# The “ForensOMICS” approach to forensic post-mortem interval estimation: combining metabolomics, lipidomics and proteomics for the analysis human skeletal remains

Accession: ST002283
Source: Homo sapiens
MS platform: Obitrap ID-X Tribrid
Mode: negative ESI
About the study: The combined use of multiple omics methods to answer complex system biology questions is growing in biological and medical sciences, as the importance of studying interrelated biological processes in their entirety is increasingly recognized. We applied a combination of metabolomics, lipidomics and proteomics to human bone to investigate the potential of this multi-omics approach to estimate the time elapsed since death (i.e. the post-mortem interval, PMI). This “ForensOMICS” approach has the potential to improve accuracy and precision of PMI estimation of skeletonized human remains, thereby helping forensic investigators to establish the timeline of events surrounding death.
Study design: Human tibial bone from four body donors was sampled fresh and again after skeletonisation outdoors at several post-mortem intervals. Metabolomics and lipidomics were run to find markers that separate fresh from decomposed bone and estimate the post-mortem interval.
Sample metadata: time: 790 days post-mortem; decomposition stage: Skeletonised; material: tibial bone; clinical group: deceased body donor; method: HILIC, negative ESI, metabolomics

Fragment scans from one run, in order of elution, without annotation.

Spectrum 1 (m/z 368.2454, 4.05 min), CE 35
105.132 Th / 170; 114.053 Th / 191; 180.010 Th / 193; 183.049 Th / 287; 199.045 Th / 322; 203.950 Th / 204; 224.076 Th / 528; 268.066 Th / 368;
285.720 Th / 208; 296.097 Th / 684; 324.092 Th / 999; 334.665 Th / 208; 355.259 Th / 180

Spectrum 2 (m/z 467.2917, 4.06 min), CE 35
201.174 Th / 377; 208.221 Th / 450; 320.287 Th / 429; 399.345 Th / 999

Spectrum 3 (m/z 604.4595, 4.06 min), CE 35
109.910 Th / 90; 136.824 Th / 100; 141.188 Th / 106; 272.766 Th / 102; 316.258 Th / 93; 350.233 Th / 119; 370.111 Th / 95; 412.097 Th / 117;
422.363 Th / 117; 469.661 Th / 108; 558.276 Th / 107; 604.460 Th / 999

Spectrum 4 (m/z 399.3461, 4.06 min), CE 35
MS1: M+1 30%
72.993 Th / 56; 75.008 Th / 48; 126.116 Th / 39; 142.914 Th / 44; 158.185 Th / 40; 216.176 Th / 42; 223.098 Th / 35; 399.346 Th / 999

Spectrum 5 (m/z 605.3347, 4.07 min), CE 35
100.933 Th / 999; 112.985 Th / 205; 115.920 Th / 628; 158.975 Th / 955; 199.256 Th / 166; 205.151 Th / 158; 559.108 Th / 176; 571.756 Th / 187

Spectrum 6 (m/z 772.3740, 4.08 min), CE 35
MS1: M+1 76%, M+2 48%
89.027 Th / 156; 96.918 Th / 147; 100.933 Th / 529; 105.013 Th / 169; 115.920 Th / 461; 134.844 Th / 235; 158.975 Th / 999; 196.935 Th / 266;
203.800 Th / 256; 241.829 Th / 358; 258.838 Th / 361; 462.285 Th / 509; 594.380 Th / 621; 726.477 Th / 730

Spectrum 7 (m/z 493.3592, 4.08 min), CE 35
79.917 Th / 763; 170.991 Th / 768; 225.999 Th / 999; 276.215 Th / 932; 294.256 Th / 838

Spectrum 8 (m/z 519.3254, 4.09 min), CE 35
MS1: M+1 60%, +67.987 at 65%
90.941 Th / 198; 97.987 Th / 166; 107.137 Th / 156; 122.050 Th / 174; 133.821 Th / 179; 180.219 Th / 187; 337.346 Th / 253; 383.352 Th / 999;
406.186 Th / 195; 451.339 Th / 414

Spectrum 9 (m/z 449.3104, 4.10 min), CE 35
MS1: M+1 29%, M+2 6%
242.135 Th / 63; 246.885 Th / 62; 337.346 Th / 303; 383.352 Th / 999

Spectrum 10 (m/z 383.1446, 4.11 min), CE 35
309.314 Th / 23; 335.331 Th / 53; 337.346 Th / 999; 365.341 Th / 28

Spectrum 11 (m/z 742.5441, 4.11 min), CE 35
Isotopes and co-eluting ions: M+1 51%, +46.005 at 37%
102.897 Th / 124; 104.029 Th / 117; 114.134 Th / 131; 128.869 Th / 129; 128.874 Th / 158; 144.176 Th / 163; 191.783 Th / 184; 207.117 Th / 197;
398.159 Th / 233; 405.356 Th / 220; 742.547 Th / 999

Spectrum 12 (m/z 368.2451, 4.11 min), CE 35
127.040 Th / 131; 143.858 Th / 154; 183.050 Th / 181; 199.044 Th / 276; 224.076 Th / 597; 227.765 Th / 164; 229.108 Th / 149; 273.950 Th / 154;
296.097 Th / 625; 324.092 Th / 999; 324.753 Th / 144; 341.944 Th / 136

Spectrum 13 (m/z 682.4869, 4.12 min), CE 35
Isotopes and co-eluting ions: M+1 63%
83.054 Th / 148; 112.985 Th / 138; 121.056 Th / 135; 337.346 Th / 215; 339.661 Th / 141; 383.351 Th / 999; 389.674 Th / 134; 624.048 Th / 153

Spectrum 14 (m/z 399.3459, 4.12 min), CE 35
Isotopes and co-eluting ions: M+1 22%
66.975 Th / 56; 68.997 Th / 52; 72.993 Th / 62; 75.008 Th / 92; 108.032 Th / 51; 131.033 Th / 53; 199.206 Th / 52; 399.346 Th / 999

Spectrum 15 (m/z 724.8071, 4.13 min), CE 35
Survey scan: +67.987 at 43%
86.062 Th / 534; 112.986 Th / 779; 187.069 Th / 541; 248.900 Th / 999; 289.045 Th / 597; 302.337 Th / 550; 315.941 Th / 594; 316.887 Th / 673;
384.879 Th / 627; 518.172 Th / 672; 678.603 Th / 608

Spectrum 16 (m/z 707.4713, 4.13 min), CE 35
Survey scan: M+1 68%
94.055 Th / 137; 121.069 Th / 145; 186.889 Th / 151; 370.416 Th / 157; 559.381 Th / 144; 632.750 Th / 143; 707.477 Th / 999

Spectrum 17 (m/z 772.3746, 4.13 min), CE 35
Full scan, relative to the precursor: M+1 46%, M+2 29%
85.945 Th / 181; 87.052 Th / 211; 94.899 Th / 218; 100.933 Th / 999; 115.920 Th / 376; 130.079 Th / 347; 154.914 Th / 346; 158.975 Th / 781;
209.256 Th / 437; 301.372 Th / 544; 385.764 Th / 476; 462.285 Th / 712; 478.341 Th / 437; 588.595 Th / 458; 594.381 Th / 649

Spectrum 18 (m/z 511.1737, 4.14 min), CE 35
91.876 Th / 240; 102.956 Th / 529; 112.985 Th / 390; 333.072 Th / 999; 417.666 Th / 261; 465.169 Th / 711

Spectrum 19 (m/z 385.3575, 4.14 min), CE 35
112.985 Th / 999; 180.912 Th / 195; 180.921 Th / 71; 180.972 Th / 75; 248.899 Th / 308; 248.960 Th / 90; 339.353 Th / 178; 385.358 Th / 471

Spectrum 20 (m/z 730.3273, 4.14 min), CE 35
84.877 Th / 268; 93.990 Th / 266; 100.934 Th / 676; 115.921 Th / 435; 145.072 Th / 289; 158.975 Th / 656; 197.012 Th / 330; 246.892 Th / 284;
462.288 Th / 891; 552.338 Th / 999; 594.385 Th / 637; 602.728 Th / 374; 684.436 Th / 898

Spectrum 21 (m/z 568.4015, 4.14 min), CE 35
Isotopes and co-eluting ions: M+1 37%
301.715 Th / 68; 337.346 Th / 165; 383.352 Th / 999; 527.073 Th / 71

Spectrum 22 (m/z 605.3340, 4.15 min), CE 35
100.933 Th / 999; 112.985 Th / 186; 115.920 Th / 568; 117.931 Th / 176; 158.975 Th / 842; 255.214 Th / 196; 262.742 Th / 195; 415.893 Th / 195;
531.029 Th / 198

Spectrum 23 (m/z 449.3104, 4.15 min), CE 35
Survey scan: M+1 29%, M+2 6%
78.878 Th / 94; 82.005 Th / 97; 144.074 Th / 101; 178.896 Th / 87; 238.004 Th / 87; 307.893 Th / 88; 337.346 Th / 421; 383.351 Th / 999

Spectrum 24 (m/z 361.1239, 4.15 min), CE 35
61.988 Th / 999; 74.779 Th / 64; 77.162 Th / 60; 95.846 Th / 67; 125.538 Th / 67; 136.510 Th / 61; 146.310 Th / 68; 173.404 Th / 697;
173.413 Th / 195; 186.807 Th / 84; 222.627 Th / 78

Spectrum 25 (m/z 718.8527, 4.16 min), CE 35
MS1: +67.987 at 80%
126.964 Th / 421; 130.169 Th / 359; 174.956 Th / 999; 191.778 Th / 420; 235.191 Th / 554; 242.943 Th / 520; 313.226 Th / 490; 348.698 Th / 451;
350.874 Th / 448; 571.980 Th / 440; 572.312 Th / 473; 638.946 Th / 456

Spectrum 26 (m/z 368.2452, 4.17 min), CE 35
116.090 Th / 136; 154.011 Th / 120; 224.076 Th / 516; 296.097 Th / 481; 324.092 Th / 999

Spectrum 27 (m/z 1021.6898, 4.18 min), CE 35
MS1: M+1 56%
104.961 Th / 507; 200.150 Th / 629; 282.013 Th / 769; 285.776 Th / 765; 387.862 Th / 899; 406.938 Th / 771; 451.230 Th / 943; 535.649 Th / 999;
887.631 Th / 961

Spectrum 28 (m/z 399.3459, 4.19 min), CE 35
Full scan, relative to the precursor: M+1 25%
75.008 Th / 79; 147.055 Th / 54; 303.751 Th / 63; 311.050 Th / 64; 367.182 Th / 57; 399.346 Th / 999

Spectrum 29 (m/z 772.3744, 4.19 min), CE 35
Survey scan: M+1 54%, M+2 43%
100.933 Th / 695; 114.144 Th / 212; 115.920 Th / 445; 129.075 Th / 230; 158.974 Th / 748; 181.162 Th / 357; 193.131 Th / 384; 226.039 Th / 325;
327.297 Th / 345; 401.726 Th / 357; 462.284 Th / 548; 594.381 Th / 999; 664.690 Th / 378; 726.477 Th / 714

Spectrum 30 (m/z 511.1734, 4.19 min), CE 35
74.051 Th / 249; 98.045 Th / 237; 102.956 Th / 659; 110.977 Th / 194; 142.883 Th / 203; 181.797 Th / 213; 238.932 Th / 283; 260.881 Th / 266;
315.063 Th / 316; 333.072 Th / 999; 333.721 Th / 217; 415.890 Th / 280; 458.412 Th / 196; 465.169 Th / 547

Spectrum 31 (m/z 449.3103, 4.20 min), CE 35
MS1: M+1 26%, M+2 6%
71.102 Th / 102; 87.957 Th / 116; 192.846 Th / 104; 199.886 Th / 106; 208.810 Th / 97; 308.085 Th / 105; 337.347 Th / 387; 351.185 Th / 112;
383.351 Th / 999; 410.986 Th / 105

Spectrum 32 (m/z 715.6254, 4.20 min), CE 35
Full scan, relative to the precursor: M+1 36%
85.090 Th / 135; 242.837 Th / 128; 249.174 Th / 155; 281.254 Th / 175; 334.252 Th / 162; 337.347 Th / 257; 383.354 Th / 999; 541.099 Th / 160

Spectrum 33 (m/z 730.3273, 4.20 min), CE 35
82.002 Th / 325; 100.934 Th / 804; 152.015 Th / 299; 158.975 Th / 543; 165.065 Th / 336; 185.847 Th / 282; 235.018 Th / 306; 269.765 Th / 321;
462.289 Th / 890; 552.339 Th / 999; 594.386 Th / 936; 684.436 Th / 976; 714.965 Th / 373

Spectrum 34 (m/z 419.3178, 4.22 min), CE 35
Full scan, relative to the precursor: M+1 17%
87.058 Th / 338; 89.024 Th / 999; 108.979 Th / 293; 116.848 Th / 325; 133.863 Th / 328; 148.956 Th / 713; 173.033 Th / 315; 284.931 Th / 376;
290.775 Th / 330; 309.275 Th / 350; 315.084 Th / 336; 330.739 Th / 330; 357.281 Th / 584; 391.045 Th / 375

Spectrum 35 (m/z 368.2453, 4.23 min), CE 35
86.061 Th / 84; 144.047 Th / 93; 199.045 Th / 194; 224.076 Th / 355; 252.109 Th / 112; 268.067 Th / 170; 296.097 Th / 425; 324.092 Th / 999;
332.093 Th / 97

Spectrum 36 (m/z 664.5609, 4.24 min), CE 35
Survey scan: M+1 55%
147.104 Th / 113; 185.043 Th / 123; 377.015 Th / 113; 399.973 Th / 116; 539.704 Th / 124; 552.090 Th / 125; 664.562 Th / 999

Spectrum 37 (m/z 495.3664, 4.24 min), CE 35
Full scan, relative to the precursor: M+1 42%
75.015 Th / 472; 97.892 Th / 496; 135.982 Th / 484; 180.078 Th / 999; 212.059 Th / 393; 255.236 Th / 512; 401.761 Th / 417; 495.368 Th / 703

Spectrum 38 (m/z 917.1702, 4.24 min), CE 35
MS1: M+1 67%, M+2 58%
100.933 Th / 891; 115.920 Th / 642; 133.152 Th / 659; 140.048 Th / 677; 168.072 Th / 673; 194.012 Th / 740; 211.970 Th / 769; 219.210 Th / 999;
369.222 Th / 827; 409.404 Th / 892

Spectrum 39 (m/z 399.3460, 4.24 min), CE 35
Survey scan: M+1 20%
123.890 Th / 62; 223.923 Th / 65; 302.908 Th / 60; 399.346 Th / 999

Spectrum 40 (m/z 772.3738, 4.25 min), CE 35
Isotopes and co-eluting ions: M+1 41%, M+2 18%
100.933 Th / 999; 101.962 Th / 180; 115.920 Th / 340; 116.122 Th / 236; 119.904 Th / 228; 132.845 Th / 261; 146.890 Th / 272; 158.974 Th / 971;
228.228 Th / 325; 239.210 Th / 332; 247.864 Th / 350; 349.358 Th / 326; 374.703 Th / 375; 462.284 Th / 731; 529.241 Th / 346; 594.380 Th / 916;
726.479 Th / 486

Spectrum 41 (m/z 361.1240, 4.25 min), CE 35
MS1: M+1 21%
61.988 Th / 999; 186.059 Th / 72; 344.426 Th / 78; 359.218 Th / 71

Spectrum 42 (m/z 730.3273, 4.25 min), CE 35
100.934 Th / 372; 103.061 Th / 161; 115.921 Th / 308; 154.849 Th / 168; 158.975 Th / 365; 227.000 Th / 154; 272.741 Th / 155; 279.209 Th / 159;
462.288 Th / 761; 552.339 Th / 929; 594.386 Th / 610; 684.436 Th / 999

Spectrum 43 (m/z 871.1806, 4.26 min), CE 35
112.985 Th / 681; 141.149 Th / 670; 142.116 Th / 640; 146.888 Th / 825; 152.804 Th / 773; 155.141 Th / 779; 348.959 Th / 925; 359.332 Th / 999;
519.919 Th / 952; 550.525 Th / 886

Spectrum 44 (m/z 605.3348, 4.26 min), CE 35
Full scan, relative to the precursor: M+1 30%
76.940 Th / 168; 100.933 Th / 999; 112.985 Th / 223; 115.920 Th / 695; 158.975 Th / 913; 460.354 Th / 202

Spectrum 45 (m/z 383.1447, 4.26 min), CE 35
84.009 Th / 20; 218.960 Th / 27; 221.165 Th / 21; 246.884 Th / 27; 310.198 Th / 22; 335.330 Th / 87; 337.346 Th / 999

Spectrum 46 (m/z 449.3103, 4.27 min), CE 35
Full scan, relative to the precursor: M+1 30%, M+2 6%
96.960 Th / 158; 106.096 Th / 152; 128.851 Th / 161; 189.828 Th / 182; 231.733 Th / 186; 247.041 Th / 193; 337.347 Th / 379; 347.383 Th / 159;
352.938 Th / 177; 383.352 Th / 999; 385.316 Th / 175; 437.157 Th / 178

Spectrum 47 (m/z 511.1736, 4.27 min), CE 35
94.110 Th / 159; 102.956 Th / 305; 112.985 Th / 187; 238.931 Th / 175; 315.062 Th / 416; 330.978 Th / 188; 333.072 Th / 999; 410.206 Th / 200;
465.168 Th / 630

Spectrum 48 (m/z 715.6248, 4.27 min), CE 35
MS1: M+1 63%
243.189 Th / 136; 311.135 Th / 128; 337.347 Th / 285; 383.354 Th / 999; 527.280 Th / 131

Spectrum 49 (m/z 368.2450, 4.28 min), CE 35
77.883 Th / 129; 80.008 Th / 152; 180.137 Th / 136; 183.050 Th / 242; 199.045 Th / 140; 224.075 Th / 399; 268.067 Th / 140; 296.096 Th / 361;
324.092 Th / 999; 329.032 Th / 127; 348.704 Th / 125

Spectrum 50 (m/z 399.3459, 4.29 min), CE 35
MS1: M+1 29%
75.008 Th / 88; 188.958 Th / 64; 321.886 Th / 67; 331.765 Th / 75; 338.721 Th / 65; 353.084 Th / 67; 399.346 Th / 999

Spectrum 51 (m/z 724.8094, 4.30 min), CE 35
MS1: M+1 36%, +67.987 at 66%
99.888 Th / 627; 119.838 Th / 577; 166.058 Th / 713; 190.097 Th / 719; 273.034 Th / 614; 279.163 Th / 707; 316.688 Th / 881; 316.887 Th / 951;
452.863 Th / 999; 514.996 Th / 670; 554.613 Th / 735; 556.870 Th / 769
